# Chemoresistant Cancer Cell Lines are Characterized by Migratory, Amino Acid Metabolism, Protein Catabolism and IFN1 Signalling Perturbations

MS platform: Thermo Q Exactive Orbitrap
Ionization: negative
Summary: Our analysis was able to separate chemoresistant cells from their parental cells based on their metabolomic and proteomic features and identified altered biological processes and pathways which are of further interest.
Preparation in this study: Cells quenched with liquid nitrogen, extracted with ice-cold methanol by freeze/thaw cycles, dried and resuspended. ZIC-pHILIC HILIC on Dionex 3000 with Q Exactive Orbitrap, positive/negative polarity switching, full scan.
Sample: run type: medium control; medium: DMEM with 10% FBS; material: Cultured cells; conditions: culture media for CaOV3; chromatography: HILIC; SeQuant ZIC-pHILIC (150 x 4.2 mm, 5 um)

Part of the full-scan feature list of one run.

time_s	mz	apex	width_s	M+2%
232	201.113	2.6e6	8	-
232	413.023	2.5e6	12	-
232	143.107	1.0e7	8	-
232	691.398	9.8e6	14	-
232	556.324	7.3e6	38	-
232	729.110	6.6e6	12	66
232	432.987	4.3e6	16	-
232	610.852	2.6e6	9	-
234	365.731	2.2e6	46	-
235	725.383	8.5e6	11	20
240	391.284	1.1e8	18	4
241	136.863	2.0e6	46	-
242	242.176	7.9e6	9	-
242	307.111	3.3e6	12	-
242	420.296	2.3e6	18	-
242	749.592	2.3e6	13	-
242	448.306	2.1e6	16	-
243	201.149	1.8e8	9	1
243	96.935	2.5e6	5	-
247	303.765	2.6e6	66	-
249	129.092	4.2e6	10	-
251	190.051	3.6e6	8	-
254	187.007	3.4e6	35	-
255	470.631	2.5e6	24	-
257	156.066	6.7e6	7	-
257	472.629	5.5e6	38	-
257	563.560	2.5e6	23	-
257	561.562	2.1e6	22	-
261	513.328	5.5e6	15	-
261	451.328	4.6e6	18	-
261	96.935	3.1e6	30	-
262	514.324	7.1e6	15	-
264	350.117	1.6e7	5	4
264	242.186	6.0e6	5	-
264	182.046	3.4e6	6	-
265	115.076	2.3e7	5	-
265	129.055	8.4e6	5	-
265	323.106	4.3e6	5	-
265	372.781	4.1e6	5	-
265	370.783	3.0e6	5	-
265	174.023	2.9e6	4	-
266	513.154	1.7e7	4	-
266	452.095	7.2e6	4	-
266	298.189	4.4e6	4	-
266	241.119	4.2e6	5	-
266	597.386	3.4e6	4	-
266	423.122	2.5e6	4	-
266	211.058	2.4e6	4	-
266	202.108	2.2e6	4	-
266	357.061	2.0e6	4	-
266	275.103	2.0e6	3	-
267	192.066	2.8e7	5	-
267	123.902	7.1e6	90	-
267	158.082	2.8e6	5	-
268	225.160	2.1e7	8	12
268	134.865	5.1e6	22	-
268	125.899	4.9e6	87	-
271	116.900	5.3e6	46	-
274	114.901	7.1e6	74	-
278	479.196	2.4e6	15	10
281	96.935	3.2e6	6	-
283	89.024	2.1e6	11	-
284	207.830	2.7e7	119	-
284	371.218	9.6e6	22	3
284	433.139	3.0e6	23	46
284	185.105	2.8e6	20	-
285	178.051	4.5e6	15	-
286	96.935	3.8e6	5	-
291	116.907	1.8e7	87	-
291	120.901	5.8e6	77	-
292	96.935	4.3e6	6	-
293	118.904	1.7e7	77	-
293	98.934	2.2e6	8	-
294	209.827	3.7e6	104	-
296	96.935	4.3e6	14	-
304	205.832	6.8e7	119	-
304	203.834	5.5e7	119	-
308	112.985	4.2e7	75	-
311	296.762	3.3e7	116	-
311	292.767	3.2e7	127	-
311	298.760	9.2e6	116	-
311	351.101	7.3e6	39	-
312	89.024	2.1e6	39	-
313	307.112	2.1e7	40	4
313	372.781	2.9e6	75	-
314	281.850	3.2e6	72	-
314	229.133	2.3e6	37	-
316	228.126	1.1e7	51	-
322	96.935	3.6e6	8	-
323	370.782	2.2e6	76	-
326	96.935	3.5e6	5	-
332	96.935	3.9e6	34	-
334	178.051	2.7e6	45	-
336	283.848	3.0e6	75	-
345	383.697	1.9e7	169	-
345	381.699	9.4e6	167	-
349	98.934	2.0e6	21	-
368	96.935	4.3e6	7	-
368	98.934	2.3e6	39	-
369	199.884	3.2e6	89	-
373	215.897	3.4e6	72	25
373	304.830	2.3e6	73	-
374	213.899	3.8e6	79	-
375	201.882	3.0e6	87	-
377	219.848	4.3e6	93	-
378	217.850	3.5e6	95	-
384	474.627	6.8e6	143	56
384	472.629	6.4e6	160	-
384	290.814	3.8e6	91	-
391	288.816	2.9e6	91	-
392	470.631	2.6e6	143	-
404	96.935	3.5e6	16	-
414	308.780	4.0e6	74	-
414	210.882	2.5e6	76	-
415	107.934	2.7e6	418	-
415	306.782	2.7e6	68	-
415	310.778	2.4e6	71	-
415	397.712	2.3e6	60	-
418	563.560	2.7e6	64	78
418	208.884	2.7e6	89	-
418	401.663	2.5e6	20	-
418	403.661	2.3e6	27	-
418	561.562	2.2e6	69	-
419	514.326	1.2e7	22	5
419	285.799	3.1e6	138	-
420	391.285	2.3e7	17	5
420	513.328	2.0e7	16	-
420	451.328	1.9e7	16	6
420	739.496	1.4e7	14	12
421	677.495	8.8e6	12	10
421	115.076	2.8e6	7	-
421	283.801	2.4e6	81	-
422	171.066	2.7e6	5	-
423	225.160	6.2e7	6	3
424	350.117	9.4e6	4	-
424	805.384	5.9e6	5	15
424	135.045	3.9e6	5	-
424	1031.552	2.0e6	5	25
425	371.059	2.2e7	5	4
425	353.048	3.0e8	5	3
425	192.066	4.1e7	4	-
425	176.021	6.9e6	5	-
425	158.082	6.8e6	4	-
425	101.061	5.0e6	4	-
425	150.989	4.9e6	4	-
425	241.119	2.3e6	4	-
425	365.731	2.1e6	149	-
426	178.051	9.7e7	4	-
426	121.029	2.3e7	4	-
426	121.040	1.6e7	4	-
426	513.154	1.5e7	5	-
426	172.061	1.2e7	4	-
426	117.055	8.6e6	4	-
426	133.087	5.6e6	4	-
426	452.095	3.9e6	4	-
426	125.035	3.8e6	5	-
426	206.045	2.6e6	4	-
426	209.045	2.6e6	4	-
426	238.072	2.1e6	3	-
427	165.078	4.0e6	5	-
429	96.935	2.7e6	9	-
460	96.935	2.6e6	10	-
464	168.066	1.0e7	12	-
465	292.767	3.2e7	191	-
465	385.695	1.5e7	161	43
465	278.797	4.3e6	296	-
466	276.799	1.0e7	302	-
466	298.760	9.7e6	191	-
466	96.935	2.6e6	10	-
469	660.363	3.6e6	23	14
470	208.028	1.7e7	16	5
471	613.388	2.3e6	25	-
472	194.049	2.0e6	22	-
479	96.935	2.8e6	5	-
486	204.066	2.3e6	15	-
487	185.868	2.4e7	168	-
487	187.866	2.1e7	170	-
487	189.864	4.9e6	170	-
487	196.866	4.7e6	449	-
490	96.935	3.2e6	20	-
490	89.024	2.1e6	4	-
499	514.324	5.2e6	81	-
499	218.067	2.6e6	11	-
501	111.020	3.3e6	10	-
502	96.935	2.7e6	15	-
509	350.254	4.9e6	60	-
512	218.103	1.7e7	15	-
515	220.101	8.1e6	15	5
515	274.801	7.1e6	302	-
515	703.210	1.1e7	13	-
517	228.126	6.0e7	15	-
517	351.101	4.3e7	14	4
517	229.133	1.2e7	15	-
518	307.112	1.3e8	15	4
518	704.213	4.7e6	12	13
518	175.047	2.9e6	13	-
518	413.023	2.3e6	21	47
522	89.024	2.4e6	36	-
533	96.935	2.8e6	8	-
533	203.067	2.0e6	13	-
536	205.832	7.3e7	422	-
536	203.834	6.0e7	422	-
536	294.764	5.3e7	192	-
536	296.762	3.3e7	191	-
537	96.935	3.2e6	6	-
537	226.840	2.1e6	15	-
538	144.066	2.2e6	15	-
542	98.934	2.1e6	27	-
543	96.935	3.9e6	8	-
548	209.827	3.9e6	362	-
550	89.024	2.5e6	9	-
557	166.018	3.7e6	15	-
558	191.984	3.3e6	13	42
559	112.051	5.7e6	11	5
561	181.050	3.7e6	14	-
565	89.024	4.7e6	5	-
567	96.935	2.5e6	15	-
577	514.324	7.2e6	34	-
577	165.075	4.5e6	15	-
577	111.020	3.1e6	13	-
579	89.024	3.3e7	9	-
579	372.104	5.7e6	12	-
580	164.071	4.2e7	15	-
580	371.218	3.5e6	49	-
580	174.099	2.2e6	13	-
580	740.493	2.0e6	20	12
587	580.370	2.6e6	29	-
587	207.830	2.9e7	423	-
594	186.045	2.9e6	15	-
596	89.024	8.6e7	23	-
596	128.053	2.9e6	10	-
596	187.042	1.2e7	15	-
599	535.289	3.0e6	18	39
605	128.025	5.4e6	15	-
605	128.017	4.4e6	5	-
608	128.054	2.8e6	3	-
613	648.364	2.9e6	31	-
614	128.051	5.7e6	7	-
615	91.040	3.1e6	11	-
616	130.087	1.3e8	14	-
616	128.018	6.8e6	5	-
617	137.104	5.0e6	14	-
617	225.006	2.2e6	10	51
621	128.025	1.0e7	15	-
621	279.059	5.7e6	45	-
622	257.077	7.9e7	26	-
622	316.864	1.5e7	33	-
622	128.045	1.1e7	35	-
622	407.794	3.8e6	35	-
623	314.866	1.2e7	34	-
623	318.861	5.8e6	34	15
623	207.967	2.4e6	62	-
624	128.035	1.4e9	35	1
624	129.032	4.5e6	31	-
625	296.900	2.1e6	35	-
627	225.933	2.3e7	41	-
627	128.054	6.4e6	15	-
627	403.798	3.5e6	39	-
627	196.028	4.5e7	27	5
627	320.997	1.5e7	41	-
627	128.026	1.2e7	18	-
627	128.043	1.1e7	18	-
627	128.048	7.9e6	17	-
627	405.796	6.8e6	35	-
628	318.999	3.4e7	42	-
628	227.931	1.7e7	42	-
628	128.056	2.4e6	14	-
628	339.122	2.2e6	40	-
630	152.002	1.4e7	14	4
630	128.027	9.2e6	15	-
630	128.014	2.5e6	8	-
631	320.003	4.4e6	38	-
631	229.928	3.3e6	41	-
631	325.829	2.1e6	24	-
632	94.981	3.1e6	14	-
635	224.023	2.3e6	15	-
636	237.091	1.7e7	23	6
636	89.024	5.6e6	7	-
644	89.024	5.3e6	18	-
645	137.104	2.0e6	15	-
646	210.044	4.6e6	21	-
647	130.087	1.2e8	15	-
647	371.218	2.6e6	38	-
647	225.006	2.1e6	11	-
651	114.901	8.4e6	27	-
651	116.899	6.5e6	24	-
651	513.328	3.6e6	36	-
652	225.160	4.9e6	46	-
652	451.328	3.8e6	36	-
652	230.766	2.6e6	25	-
655	232.763	4.2e6	30	-
655	234.761	3.2e6	24	-
656	144.030	2.2e6	24	-
657	89.024	4.1e6	5	-
657	131.010	3.6e6	15	-
662	165.077	2.9e6	13	-
666	247.939	2.1e6	13	28
667	89.024	5.0e6	7	-
667	474.628	2.9e6	26	-
667	148.043	2.9e7	13	5
668	136.040	3.2e6	12	-
668	245.942	2.7e6	13	-
668	472.630	2.6e6	23	-
668	740.493	2.0e6	46	-
673	189.040	3.8e6	16	-
680	514.324	7.4e6	48	6
681	203.082	1.3e7	17	1
681	216.113	2.9e6	17	-
686	89.024	4.6e6	11	-
689	159.886	1.0e7	26	-
689	161.884	8.0e6	26	-
689	141.920	4.0e6	18	-
690	186.905	3.4e7	14	-
690	188.904	1.5e7	15	-
690	248.819	2.3e6	16	-
691	286.802	8.7e6	12	-
692	259.782	8.2e6	22	-
692	284.804	7.1e6	12	-
692	89.024	4.6e6	5	-
692	261.780	4.4e6	21	-
692	288.800	3.6e6	12	-
692	230.853	2.8e6	17	-
692	250.817	2.7e6	18	-
692	232.851	2.7e6	15	-
693	257.785	5.5e6	22	-
697	248.893	3.8e6	10	-
697	250.891	2.0e6	10	-
698	249.893	2.2e7	10	-
698	251.890	1.2e7	10	-
698	253.888	7.9e6	11	-
699	146.966	4.0e6	24	-
699	151.026	3.4e6	17	-
701	89.025	3.7e6	4	-
701	243.899	3.2e6	4	-
704	121.050	3.8e6	13	-
707	89.024	3.9e6	5	-
708	145.050	3.6e7	25	1
709	243.062	2.0e6	14	-
710	89.024	5.1e6	8	-
712	166.054	5.3e6	200	-
719	225.160	4.7e6	96	-
727	513.328	3.3e6	46	-
728	116.071	3.9e7	14	-
728	122.085	2.0e6	11	-
731	451.328	3.6e6	46	-
739	89.024	4.1e6	4	-
744	114.056	2.0e7	13	-
748	179.056	2.0e6	12	-
755	145.050	3.3e7	12	1
764	135.030	1.8e7	14	1
770	383.122	2.8e6	14	-
771	180.066	4.0e7	15	1
771	151.061	6.5e6	14	-
773	168.033	4.8e6	21	-
785	118.897	2.8e6	150	-
787	114.901	1.6e7	149	-
787	116.899	1.1e7	149	-
787	212.800	4.2e6	83	-
792	214.798	6.0e6	84	-
795	216.795	3.7e6	83	-
799	164.038	2.7e6	14	-
801	232.928	6.1e6	15	81
801	135.030	6.0e7	15	-
802	323.078	3.0e6	14	-
804	315.093	1.8e7	13	3
811	367.104	1.9e7	17	4
811	366.108	4.6e6	18	-
812	89.024	1.0e7	4	-
812	278.952	3.3e6	23	21
813	179.056	2.6e7	18	-
813	359.119	9.5e6	15	-
813	276.954	4.6e6	22	-
813	161.045	4.3e6	19	-
813	242.051	4.2e6	20	-
813	113.024	3.6e6	18	-
813	143.035	3.2e6	20	-
818	165.040	4.8e6	15	-
820	308.098	2.5e6	15	-
826	369.120	4.9e6	13	-
826	178.072	2.6e6	15	-
829	182.075	3.2e6	16	-
830	89.024	4.4e6	4	-
830	94.980	2.0e6	41	-
832	181.071	4.6e7	16	-
832	371.136	6.2e6	13	4
838	307.114	1.3e7	15	2
838	367.104	7.3e6	15	-
848	94.980	2.3e6	6	-
850	332.659	5.1e6	38	-
850	330.662	4.7e6	38	-
850	334.657	3.1e6	72	-
852	89.024	6.3e6	5	-
852	232.763	5.7e7	9	-
852	234.761	4.3e7	9	-
852	230.766	3.0e7	9	-
852	236.758	1.6e7	9	-
852	238.756	3.1e6	8	-
852	403.661	2.6e6	9	-
853	130.051	1.8e7	20	-
853	312.730	1.6e7	11	86
